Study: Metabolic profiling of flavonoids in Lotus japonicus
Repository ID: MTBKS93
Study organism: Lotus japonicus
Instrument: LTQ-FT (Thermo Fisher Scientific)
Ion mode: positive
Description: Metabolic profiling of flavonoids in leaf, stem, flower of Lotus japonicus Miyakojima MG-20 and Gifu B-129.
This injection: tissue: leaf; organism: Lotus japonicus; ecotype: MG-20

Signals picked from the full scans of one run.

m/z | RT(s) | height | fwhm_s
417.129 | 1144 | 2.0e4 | 10
376.034 | 1144 | 1.9e4 | 35
268.126 | 1144 | 1.7e4 | 11
441.210 | 1144 | 1.6e4 | 9
546.181 | 1145 | 1.0e5 | 15
675.735 | 1145 | 8.0e4 | 12
279.088 | 1145 | 6.7e4 | 11
301.141 | 1145 | 6.2e4 | 16
259.611 | 1145 | 5.4e4 | 14
420.624 | 1145 | 5.1e4 | 17
259.612 | 1145 | 4.9e4 | 14
926.858 | 1145 | 3.6e4 | 11
270.603 | 1145 | 3.2e4 | 16
627.141 | 1145 | 2.1e4 | 17
268.124 | 1145 | 2.1e4 | 12
270.600 | 1145 | 1.7e4 | 13
305.172 | 1146 | 1.0e5 | 17
563.186 | 1146 | 6.0e4 | 19
809.286 | 1146 | 4.2e4 | 11
551.678 | 1146 | 3.8e4 | 14
422.168 | 1146 | 3.5e4 | 12
1118.731 | 1146 | 2.6e4 | 200
660.754 | 1146 | 2.2e4 | 9
259.609 | 1146 | 2.1e4 | 13
416.627 | 1147 | 4.7e4 | 17
680.730 | 1147 | 4.6e4 | 13
609.270 | 1147 | 1.7e4 | 21
252.218 | 1148 | 9.5e4 | 19
409.143 | 1148 | 3.4e4 | 18
539.198 | 1148 | 2.9e4 | 14
370.030 | 1148 | 2.2e4 | 24
543.180 | 1148 | 2.2e4 | 18
559.217 | 1148 | 2.1e4 | 8
603.174 | 1148 | 2.0e4 | 19
1056.413 | 1149 | 2.1e4 | 9
421.126 | 1149 | 1.9e4 | 18
372.029 | 1149 | 1.8e4 | 13
279.589 | 1150 | 2.0e4 | 11
277.136 | 1151 | 3.0e4 | 5
939.975 | 1151 | 2.2e4 | 19
291.071 | 1152 | 2.1e4 | 17
521.229 | 1152 | 1.7e4 | 6
417.129 | 1152 | 1.7e4 | 6
422.622 | 1152 | 1.7e4 | 17
355.151 | 1153 | 2.7e4 | 10
569.735 | 1153 | 2.3e4 | 7
378.031 | 1153 | 1.6e4 | 10
440.181 | 1154 | 1.9e4 | 6
279.087 | 1154 | 5.0e4 | 5
1119.735 | 1156 | 1.7e4 | 88
347.133 | 1157 | 4.8e4 | 4
560.234 | 1158 | 2.1e4 | 7
606.240 | 1159 | 6.6e4 | 8
382.172 | 1159 | 2.5e4 | 9
322.296 | 1159 | 1.8e4 | 116
601.284 | 1159 | 1.6e4 | 7
347.133 | 1162 | 9.4e4 | 9
301.127 | 1162 | 2.4e4 | 11
671.277 | 1163 | 2.2e4 | 8
252.218 | 1164 | 9.9e4 | 12
295.268 | 1165 | 6.8e4 | 18
378.031 | 1166 | 1.8e4 | 10
540.615 | 1167 | 2.0e4 | 13
609.269 | 1167 | 1.6e4 | 27
294.261 | 1168 | 2.4e4 | 15
250.210 | 1169 | 4.3e4 | 4
272.192 | 1171 | 3.8e4 | 46
378.031 | 1171 | 1.8e4 | 8
282.096 | 1171 | 6.7e4 | 4
461.213 | 1171 | 5.1e4 | 7
1125.693 | 1172 | 2.5e4 | 113
505.364 | 1172 | 1.9e4 | 27
278.144 | 1174 | 5.9e4 | 4
368.034 | 1174 | 2.5e4 | 8
814.993 | 1174 | 2.1e4 | 48
370.030 | 1174 | 1.6e4 | 6
518.197 | 1175 | 5.3e4 | 6
279.088 | 1175 | 4.5e4 | 8
291.071 | 1175 | 2.5e4 | 6
287.074 | 1175 | 1.9e4 | 9
388.643 | 1175 | 1.8e4 | 5
305.172 | 1176 | 8.1e4 | 4
541.187 | 1176 | 5.2e4 | 18
298.070 | 1176 | 4.9e4 | 5
647.751 | 1176 | 4.7e4 | 6
250.210 | 1176 | 4.3e4 | 6
530.181 | 1176 | 2.2e4 | 6
659.735 | 1176 | 2.1e4 | 5
526.183 | 1176 | 1.8e4 | 5
531.201 | 1177 | 3.0e4 | 12
543.180 | 1177 | 2.8e4 | 26
422.623 | 1177 | 2.7e4 | 7
603.175 | 1177 | 2.2e4 | 7
939.976 | 1177 | 2.2e4 | 7
811.924 | 1177 | 1.9e4 | 25
376.035 | 1178 | 2.0e4 | 7
609.192 | 1179 | 2.2e4 | 25
550.166 | 1179 | 1.6e4 | 7
810.288 | 1180 | 8.9e4 | 19
298.070 | 1180 | 8.6e4 | 19
563.187 | 1180 | 5.2e4 | 26
538.184 | 1180 | 5.2e4 | 10
927.361 | 1180 | 2.8e4 | 17
682.733 | 1180 | 2.3e4 | 5
417.129 | 1180 | 2.3e4 | 8
549.679 | 1180 | 2.2e4 | 20
676.738 | 1181 | 5.8e4 | 20
547.185 | 1181 | 4.8e4 | 8
811.788 | 1181 | 4.6e4 | 17
530.708 | 1181 | 2.4e4 | 18
938.873 | 1181 | 2.1e4 | 5
541.706 | 1181 | 2.1e4 | 7
938.842 | 1182 | 5.1e4 | 17
661.257 | 1182 | 3.4e4 | 19
545.184 | 1182 | 3.2e4 | 16
332.172 | 1182 | 2.4e4 | 16
422.124 | 1182 | 2.3e4 | 9
546.169 | 1182 | 2.2e4 | 16
805.792 | 1182 | 8.4e4 | 18
798.809 | 1182 | 4.2e4 | 18
809.820 | 1182 | 3.8e4 | 19
277.135 | 1182 | 2.4e4 | 17
522.229 | 1183 | 4.3e4 | 13
1056.415 | 1183 | 3.8e4 | 14
271.104 | 1183 | 1.5e4 | 21
282.093 | 1184 | 8.9e4 | 22
667.732 | 1184 | 3.6e4 | 8
1046.455 | 1184 | 3.2e4 | 10
320.147 | 1184 | 2.9e4 | 15
940.842 | 1184 | 2.7e4 | 16
1037.943 | 1184 | 2.5e4 | 10
679.763 | 1184 | 2.4e4 | 17
378.031 | 1184 | 2.2e4 | 10
800.313 | 1184 | 2.2e4 | 16
301.141 | 1185 | 7.4e4 | 15
268.125 | 1185 | 5.4e4 | 16
1037.440 | 1185 | 4.7e4 | 12
539.700 | 1185 | 3.8e4 | 17
269.098 | 1185 | 3.3e4 | 11
681.276 | 1185 | 3.1e4 | 12
520.203 | 1185 | 2.0e4 | 15
681.233 | 1186 | 8.9e4 | 20
270.602 | 1186 | 8.3e4 | 20
670.758 | 1186 | 6.0e4 | 20
1056.919 | 1186 | 3.7e4 | 16
540.269 | 1186 | 3.5e4 | 8
270.600 | 1186 | 2.7e4 | 22
790.309 | 1186 | 2.5e4 | 18
869.397 | 1186 | 2.4e4 | 27
278.138 | 1186 | 2.2e4 | 15
333.876 | 1186 | 1.9e4 | 19
581.144 | 1186 | 1.7e4 | 12
270.603 | 1187 | 7.4e4 | 13
809.318 | 1187 | 4.5e4 | 19
669.254 | 1187 | 3.3e4 | 19
941.343 | 1187 | 2.4e4 | 10
282.090 | 1187 | 2.0e4 | 16
675.718 | 1187 | 1.7e4 | 18
439.196 | 1187 | 1.6e4 | 5
675.231 | 1188 | 6.5e4 | 19
557.178 | 1188 | 5.7e4 | 20
540.192 | 1188 | 3.1e4 | 20
1054.467 | 1188 | 2.3e4 | 14
541.181 | 1188 | 2.0e4 | 20
797.781 | 1188 | 2.0e4 | 17
269.349 | 1188 | 1.9e4 | 17
536.231 | 1188 | 1.8e4 | 16
519.255 | 1188 | 1.7e4 | 15
674.737 | 1188 | 1.6e4 | 10
277.133 | 1188 | 1.5e4 | 18
530.206 | 1189 | 3.6e4 | 4
660.262 | 1189 | 3.0e4 | 12
277.145 | 1189 | 2.3e4 | 14
553.180 | 1189 | 2.3e4 | 19
378.031 | 1189 | 1.8e4 | 5
376.034 | 1189 | 1.6e4 | 12
262.121 | 1189 | 1.6e4 | 13
282.101 | 1189 | 1.6e4 | 17
811.287 | 1190 | 7.5e4 | 17
660.755 | 1190 | 6.4e4 | 20
934.845 | 1190 | 5.0e4 | 15
269.099 | 1190 | 3.6e4 | 20
926.859 | 1190 | 3.5e4 | 16
319.152 | 1190 | 1.6e4 | 21
545.678 | 1191 | 6.7e4 | 20
547.185 | 1191 | 4.4e4 | 11
804.786 | 1191 | 3.8e4 | 19
671.260 | 1191 | 3.7e4 | 19
940.344 | 1191 | 3.2e4 | 18
417.189 | 1191 | 2.7e4 | 24
268.122 | 1191 | 1.8e4 | 22
271.105 | 1191 | 1.8e4 | 17
939.374 | 1191 | 1.8e4 | 16
421.623 | 1192 | 4.3e4 | 25
659.761 | 1192 | 3.1e4 | 17
583.193 | 1192 | 2.3e4 | 10
822.295 | 1192 | 2.2e4 | 8
800.814 | 1192 | 2.0e4 | 5
797.279 | 1192 | 1.8e4 | 20
622.204 | 1192 | 1.6e4 | 6
